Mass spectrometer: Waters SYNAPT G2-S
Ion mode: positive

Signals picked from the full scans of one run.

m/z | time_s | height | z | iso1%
395.243 | 608 | 3.8e2 | - | -
343.173 | 608 | 3.6e2 | - | -
259.094 | 608 | 3.5e2 | - | -
333.334 | 608 | 3.4e2 | - | -
136.049 | 608 | 3.4e2 | - | -
747.553 | 608 | 3.2e2 | - | -
338.342 | 608 | 3.1e2 | - | -
279.157 | 608 | 3.0e2 | - | -
163.123 | 608 | 2.4e2 | - | -
455.335 | 613 | 8.5e2 | - | -
192.138 | 613 | 3.4e2 | - | -
262.181 | 613 | 3.3e2 | - | -
126.092 | 613 | 2.4e2 | - | -
284.295 | 616 | 1.4e3 | - | -
691.492 | 616 | 7.4e2 | - | -
136.022 | 616 | 6.7e2 | - | -
226.159 | 616 | 6.0e2 | - | -
445.169 | 616 | 4.1e2 | - | -
333.152 | 616 | 4.1e2 | - | -
608.787 | 616 | 4.1e2 | - | -
577.370 | 616 | 3.7e2 | - | -
692.744 | 616 | 3.5e2 | - | -
838.836 | 616 | 3.1e2 | - | -
199.096 | 616 | 3.0e2 | - | -
137.072 | 616 | 2.7e2 | - | -
760.732 | 616 | 2.4e2 | - | -
187.095 | 621 | 7.5e2 | - | -
394.877 | 621 | 6.6e2 | - | -
540.799 | 621 | 5.9e2 | - | -
229.068 | 621 | 5.4e2 | - | -
284.824 | 621 | 4.7e2 | - | -
157.085 | 621 | 4.5e2 | - | -
352.813 | 621 | 4.4e2 | - | -
127.087 | 621 | 3.6e2 | - | -
401.144 | 621 | 3.6e2 | - | -
104.071 | 621 | 3.5e2 | - | -
846.696 | 621 | 3.3e2 | - | -
361.245 | 621 | 3.2e2 | - | -
313.210 | 621 | 2.9e2 | - | -
243.121 | 625 | 1.0e3 | - | -
274.170 | 625 | 5.2e2 | - | -
139.124 | 625 | 5.2e2 | - | -
259.116 | 625 | 4.9e2 | - | -
167.080 | 625 | 4.6e2 | - | -
280.097 | 625 | 3.4e2 | - | -
761.563 | 625 | 2.9e2 | - | -
577.246 | 625 | 2.6e2 | - | -
304.301 | 628 | 7.4e2 | - | -
582.859 | 628 | 7.2e2 | - | -
100.076 | 628 | 4.5e2 | - | -
427.209 | 628 | 4.1e2 | - | -
556.773 | 628 | 3.8e2 | - | -
182.058 | 628 | 3.5e2 | - | -
587.252 | 628 | 3.5e2 | - | -
488.785 | 628 | 3.4e2 | - | -
153.066 | 628 | 3.1e2 | - | -
173.108 | 628 | 2.8e2 | - | -
185.891 | 628 | 2.5e2 | - | -
332.332 | 633 | 1.0e3 | - | -
329.230 | 633 | 6.2e2 | - | -
750.782 | 633 | 5.0e2 | - | -
598.833 | 633 | 4.7e2 | - | -
404.824 | 633 | 4.6e2 | - | -
165.140 | 633 | 3.4e2 | - | -
178.160 | 633 | 3.0e2 | - | -
308.207 | 633 | 3.0e2 | - | -
218.920 | 636 | 3.8e2 | - | -
718.827 | 636 | 3.8e2 | - | -
456.838 | 636 | 3.8e2 | - | -
705.129 | 636 | 3.6e2 | - | -
171.100 | 641 | 1.3e3 | - | -
677.458 | 641 | 1.2e3 | - | -
498.898 | 641 | 6.4e2 | - | -
530.847 | 641 | 5.8e2 | - | -
718.837 | 641 | 5.7e2 | - | -
258.279 | 641 | 5.5e2 | - | -
705.514 | 641 | 4.8e2 | - | -
611.185 | 641 | 4.4e2 | - | -
150.092 | 641 | 3.4e2 | - | -
349.183 | 641 | 3.2e2 | - | -
770.853 | 641 | 2.9e2 | - | -
405.173 | 644 | 8.7e2 | - | -
294.939 | 644 | 6.1e2 | - | -
168.114 | 644 | 4.1e2 | - | -
269.208 | 644 | 3.6e2 | - | -
262.178 | 644 | 3.1e2 | - | -
444.245 | 644 | 2.6e2 | - | -
356.191 | 644 | 2.5e2 | - | -
221.076 | 644 | 2.3e2 | - | -
203.129 | 644 | 2.2e2 | - | -
187.128 | 649 | 1.2e3 | - | -
304.300 | 649 | 6.5e2 | - | -
255.120 | 649 | 6.4e2 | - | -
333.095 | 649 | 6.1e2 | - | -
110.072 | 649 | 6.0e2 | - | -
421.148 | 649 | 5.5e2 | - | -
150.977 | 649 | 4.7e2 | - | -
663.450 | 649 | 3.8e2 | - | -
844.777 | 649 | 3.8e2 | - | -
164.082 | 649 | 2.9e2 | - | -
154.098 | 649 | 2.7e2 | - | -
172.153 | 649 | 2.7e2 | - | -
801.695 | 649 | 1.9e2 | - | -
271.152 | 653 | 1.0e3 | 1 | 22
377.118 | 653 | 4.7e2 | - | -
166.109 | 653 | 3.9e2 | - | -
352.103 | 653 | 3.5e2 | - | -
161.108 | 653 | 3.5e2 | - | -
182.192 | 653 | 3.1e2 | - | -
401.140 | 653 | 2.9e2 | - | -
352.808 | 653 | 2.9e2 | - | -
180.068 | 653 | 2.1e2 | - | -
125.108 | 656 | 1.4e3 | - | -
164.119 | 656 | 6.7e2 | - | -
165.049 | 656 | 3.3e2 | - | -
259.080 | 656 | 2.8e2 | - | -
630.790 | 656 | 2.6e2 | - | -
191.130 | 656 | 2.4e2 | - | -
454.828 | 656 | 2.3e2 | - | -
394.873 | 661 | 1.1e3 | - | -
213.146 | 661 | 1.0e3 | - | -
229.106 | 661 | 4.6e2 | - | -
303.109 | 661 | 3.3e2 | - | -
396.873 | 661 | 3.0e2 | - | -
284.332 | 661 | 2.5e2 | - | -
375.214 | 664 | 1.3e3 | 1 | 26
245.136 | 664 | 6.1e2 | - | -
175.133 | 664 | 4.2e2 | - | -
280.098 | 664 | 3.3e2 | - | -
380.900 | 664 | 3.3e2 | - | -
273.131 | 664 | 3.3e2 | - | -
766.762 | 664 | 3.1e2 | - | -
181.096 | 664 | 3.0e2 | - | -
478.840 | 664 | 3.0e2 | - | -
786.824 | 669 | 7.2e2 | - | -
180.114 | 669 | 5.5e2 | - | -
285.131 | 669 | 4.6e2 | - | -
137.072 | 669 | 3.5e2 | - | -
309.204 | 669 | 3.1e2 | - | -
685.203 | 669 | 3.0e2 | - | -
292.074 | 669 | 2.1e2 | - | -
158.097 | 672 | 1.2e3 | - | -
109.077 | 672 | 8.5e2 | - | -
598.837 | 672 | 6.9e2 | - | -
326.887 | 672 | 6.3e2 | - | -
420.884 | 672 | 5.6e2 | - | -
178.134 | 672 | 4.6e2 | - | -
430.391 | 672 | 4.1e2 | - | -
259.152 | 672 | 4.0e2 | - | -
817.668 | 672 | 3.9e2 | - | -
353.210 | 672 | 3.3e2 | - | -
279.193 | 672 | 3.2e2 | - | -
141.103 | 672 | 3.0e2 | - | -
251.125 | 672 | 3.0e2 | - | -
203.129 | 672 | 2.3e2 | - | -
111.093 | 677 | 8.0e2 | - | -
174.082 | 677 | 7.4e2 | - | -
303.105 | 677 | 5.8e2 | - | -
831.685 | 677 | 3.8e2 | - | -
343.172 | 677 | 3.6e2 | - | -
231.252 | 677 | 3.0e2 | - | -
138.103 | 681 | 1.2e3 | - | -
367.154 | 681 | 6.4e2 | - | -
666.817 | 681 | 4.8e2 | - | -
489.195 | 681 | 4.3e2 | - | -
165.103 | 681 | 3.8e2 | - | -
383.128 | 681 | 3.2e2 | - | -
257.100 | 681 | 3.0e2 | - | -
172.112 | 681 | 3.0e2 | - | -
249.048 | 681 | 2.8e2 | - | -
386.843 | 681 | 2.1e2 | - | -
261.131 | 684 | 1.3e3 | - | -
315.178 | 684 | 1.2e3 | - | -
153.067 | 684 | 3.3e2 | - | -
333.335 | 684 | 3.2e2 | - | -
152.023 | 684 | 2.8e2 | - | -
360.361 | 684 | 2.6e2 | - | -
588.805 | 684 | 2.5e2 | - | -
166.952 | 684 | 2.2e2 | - | -
462.861 | 689 | 1.4e3 | - | -
361.147 | 689 | 1.3e3 | - | -
179.064 | 689 | 1.3e3 | - | -
176.119 | 689 | 7.2e2 | - | -
745.595 | 689 | 3.9e2 | - | -
377.211 | 689 | 3.6e2 | - | -
445.166 | 689 | 3.2e2 | - | -
771.608 | 689 | 3.1e2 | - | -
329.158 | 689 | 3.1e2 | - | -
705.132 | 689 | 3.0e2 | - | -
124.077 | 689 | 2.9e2 | - | -
421.203 | 689 | 1.7e2 | - | -
244.925 | 692 | 5.0e2 | - | -
179.119 | 692 | 4.3e2 | - | -
305.160 | 692 | 3.7e2 | - | -
354.896 | 692 | 3.4e2 | - | -
698.776 | 692 | 3.2e2 | - | -
750.775 | 692 | 3.1e2 | - | -
838.838 | 692 | 3.0e2 | - | -
168.141 | 692 | 2.0e2 | - | -
135.004 | 697 | 6.7e2 | - | -
239.091 | 697 | 6.0e2 | - | -
245.139 | 697 | 5.6e2 | - | -
705.502 | 697 | 4.3e2 | - | -
262.181 | 697 | 4.3e2 | - | -
293.172 | 697 | 3.9e2 | - | -
180.103 | 697 | 3.8e2 | - | -
250.868 | 697 | 3.7e2 | - | -
762.579 | 697 | 2.6e2 | - | -
307.188 | 697 | 2.5e2 | - | -
150.104 | 700 | 6.4e2 | - | -
471.288 | 700 | 3.6e2 | - | -
642.816 | 700 | 3.6e2 | - | -
327.250 | 700 | 2.6e2 | - | -
130.160 | 700 | 2.5e2 | - | -
214.111 | 700 | 2.2e2 | - | -
138.055 | 700 | 1.8e2 | - | -
137.108 | 705 | 8.6e2 | - | -
165.049 | 705 | 3.8e2 | - | -
134.097 | 705 | 3.7e2 | - | -
147.093 | 705 | 3.3e2 | - | -
448.888 | 705 | 3.1e2 | - | -
104.071 | 705 | 3.0e2 | - | -
743.520 | 705 | 2.5e2 | - | -
818.672 | 705 | 2.2e2 | - | -
253.143 | 705 | 2.1e2 | - | -
661.463 | 709 | 8.8e2 | - | -
734.805 | 709 | 6.5e2 | - | -
691.491 | 709 | 4.2e2 | - | -
338.108 | 709 | 3.4e2 | - | -
333.149 | 709 | 3.4e2 | - | -
556.860 | 709 | 3.0e2 | - | -
299.114 | 709 | 2.5e2 | - | -
493.225 | 709 | 2.1e2 | - | -
640.443 | 712 | 1.1e3 | 2 | 72
301.162 | 712 | 9.3e2 | - | -
373.121 | 712 | 8.8e2 | - | -
162.103 | 712 | 8.2e2 | - | -
229.105 | 712 | 5.6e2 | - | -
149.108 | 712 | 4.3e2 | - | -
347.133 | 712 | 4.2e2 | - | -
258.138 | 712 | 3.8e2 | - | -
802.805 | 712 | 3.4e2 | - | -
846.700 | 712 | 2.9e2 | - | -
144.928 | 712 | 2.5e2 | - | -
271.188 | 717 | 9.2e2 | - | -
794.767 | 717 | 2.8e2 | - | -
377.213 | 720 | 3.3e2 | - | -
362.150 | 720 | 3.1e2 | - | -
685.200 | 720 | 2.6e2 | - | -
221.116 | 720 | 2.0e2 | - | -
485.303 | 725 | 7.5e2 | - | -
153.103 | 725 | 4.4e2 | - | -
399.248 | 725 | 2.5e2 | - | -
302.165 | 725 | 2.1e2 | - | -
469.329 | 728 | 6.9e2 | - | -
359.205 | 728 | 5.3e2 | - | -
719.525 | 728 | 4.6e2 | - | -
189.052 | 728 | 3.6e2 | - | -
377.174 | 728 | 2.7e2 | - | -
175.123 | 728 | 2.6e2 | - | -
166.136 | 728 | 2.6e2 | - | -
740.747 | 728 | 2.1e2 | - | -
245.100 | 733 | 1.2e3 | - | -
326.379 | 733 | 8.6e2 | - | -
381.109 | 733 | 6.2e2 | - | -
666.985 | 733 | 5.2e2 | - | -
669.464 | 733 | 5.2e2 | - | -
370.869 | 733 | 4.2e2 | - | -
190.110 | 733 | 3.4e2 | - | -
533.224 | 733 | 3.4e2 | - | -
203.129 | 733 | 3.0e2 | - | -
251.046 | 733 | 2.3e2 | - | -
299.146 | 733 | 2.2e2 | - | -
152.119 | 737 | 6.9e2 | - | -
289.126 | 737 | 6.5e2 | - | -
179.129 | 737 | 3.7e2 | - | -
343.173 | 737 | 3.0e2 | - | -
210.111 | 737 | 2.7e2 | - | -
350.266 | 740 | 4.1e2 | - | -
114.091 | 740 | 3.9e2 | - | -
289.069 | 740 | 3.4e2 | - | -
316.182 | 740 | 2.9e2 | - | -
143.960 | 740 | 2.7e2 | - | -
227.955 | 740 | 2.0e2 | - | -
354.285 | 745 | 6.6e2 | - | -
139.098 | 745 | 5.5e2 | - | -
313.162 | 745 | 4.4e2 | - | -
187.145 | 745 | 3.9e2 | - | -
733.535 | 745 | 3.1e2 | - | -
165.048 | 745 | 2.2e2 | - | -
780.148 | 748 | 4.9e2 | - | -
124.077 | 748 | 3.8e2 | - | -
368.425 | 748 | 3.7e2 | - | -
194.130 | 748 | 3.7e2 | - | -
132.081 | 748 | 3.4e2 | - | -
127.087 | 748 | 2.8e2 | - | -
190.135 | 748 | 2.6e2 | - | -
577.246 | 748 | 2.5e2 | - | -
703.547 | 748 | 2.4e2 | - | -
149.024 | 748 | 2.1e2 | - | -
779.150 | 753 | 9.1e2 | 1 | 48
136.113 | 753 | 8.6e2 | - | -
759.223 | 753 | 8.4e2 | 1 | 65
382.316 | 753 | 5.1e2 | - | -
782.148 | 753 | 4.8e2 | - | -
163.124 | 753 | 3.2e2 | - | -
172.112 | 753 | 2.7e2 | - | -
164.107 | 753 | 2.4e2 | - | -
235.130 | 753 | 2.4e2 | - | -
100.076 | 753 | 2.2e2 | - | -
249.183 | 753 | 1.6e2 | - | -
259.117 | 756 | 4.4e2 | - | -
779.161 | 756 | 3.6e2 | - | -
360.363 | 756 | 3.5e2 | - | -
188.119 | 756 | 3.1e2 | - | -
846.701 | 756 | 3.1e2 | - | -
181.133 | 756 | 2.8e2 | - | -
740.758 | 756 | 2.7e2 | - | -
698.489 | 756 | 2.7e2 | - | -
658.791 | 756 | 2.5e2 | - | -
832.684 | 756 | 2.3e2 | - | -
505.168 | 756 | 2.2e2 | - | -
355.283 | 761 | 8.2e2 | - | -
758.221 | 761 | 5.2e2 | - | -
108.081 | 761 | 5.2e2 | - | -
489.194 | 761 | 4.7e2 | - | -
289.154 | 761 | 4.1e2 | - | -
155.155 | 761 | 4.0e2 | - | -
465.174 | 761 | 3.3e2 | - | -
398.245 | 761 | 2.8e2 | - | -
352.102 | 761 | 2.7e2 | - | -
327.252 | 761 | 2.5e2 | - | -
638.216 | 765 | 1.4e3 | - | -
614.182 | 765 | 7.3e2 | - | -
414.270 | 765 | 6.1e2 | - | -
133.076 | 765 | 4.8e2 | - | -
457.276 | 765 | 4.6e2 | - | -
175.132 | 765 | 4.4e2 | - | -
329.195 | 765 | 4.1e2 | - | -
172.097 | 765 | 3.4e2 | - | -
284.331 | 765 | 2.2e2 | - | -
201.111 | 768 | 5.5e2 | - | -
193.134 | 768 | 5.0e2 | - | -
177.114 | 768 | 4.3e2 | - | -
208.146 | 768 | 2.3e2 | - | -
215.090 | 773 | 8.2e2 | - | -
285.133 | 773 | 5.7e2 | - | -
151.088 | 773 | 4.7e2 | - | -
166.109 | 773 | 4.1e2 | - | -
126.078 | 773 | 4.1e2 | - | -
226.159 | 773 | 3.9e2 | - | -
788.587 | 773 | 3.1e2 | - | -
317.139 | 773 | 2.7e2 | - | -
177.138 | 773 | 2.2e2 | - | -
130.066 | 776 | 8.1e2 | - | -
377.121 | 776 | 7.2e2 | - | -
149.083 | 776 | 5.1e2 | - | -
373.220 | 776 | 4.9e2 | - | -
430.389 | 776 | 4.7e2 | - | -
302.081 | 776 | 3.6e2 | - | -
259.152 | 776 | 3.1e2 | - | -
221.165 | 776 | 2.6e2 | - | -
192.139 | 781 | 3.0e2 | - | -
257.100 | 781 | 2.7e2 | - | -
168.112 | 781 | 1.8e2 | - | -
110.072 | 784 | 7.8e2 | - | -
259.115 | 784 | 4.4e2 | - | -
287.148 | 784 | 4.1e2 | - | -
277.105 | 784 | 3.8e2 | - | -
297.240 | 789 | 8.8e2 | - | -
405.173 | 789 | 8.8e2 | - | -
136.088 | 789 | 5.8e2 | - | -
151.124 | 789 | 5.6e2 | - | -
844.790 | 789 | 5.5e2 | - | -
630.788 | 789 | 5.3e2 | - | -
379.916 | 789 | 4.7e2 | - | -
824.720 | 789 | 3.9e2 | - | -
171.063 | 789 | 3.6e2 | - | -
429.317 | 789 | 3.4e2 | - | -
377.177 | 789 | 3.0e2 | - | -
724.782 | 793 | 1.3e3 | - | -
452.833 | 793 | 1.2e3 | - | -
792.768 | 793 | 1.2e3 | - | -
248.871 | 793 | 1.2e3 | - | -
260.898 | 793 | 1.1e3 | - | -
399.179 | 793 | 9.2e2 | - | -
834.742 | 793 | 9.0e2 | - | -
572.835 | 793 | 8.8e2 | - | -
438.857 | 793 | 8.1e2 | - | -
112.896 | 793 | 8.1e2 | - | -
384.845 | 793 | 7.1e2 | - | -
808.738 | 793 | 7.0e2 | - | -
520.819 | 793 | 6.7e2 | - | -
264.845 | 793 | 6.6e2 | - | -
488.873 | 793 | 6.4e2 | - | -
178.123 | 793 | 6.3e2 | - | -
556.859 | 793 | 6.0e2 | - | -
810.741 | 793 | 5.7e2 | - | -
599.854 | 793 | 5.7e2 | - | -
327.902 | 793 | 5.3e2 | - | -
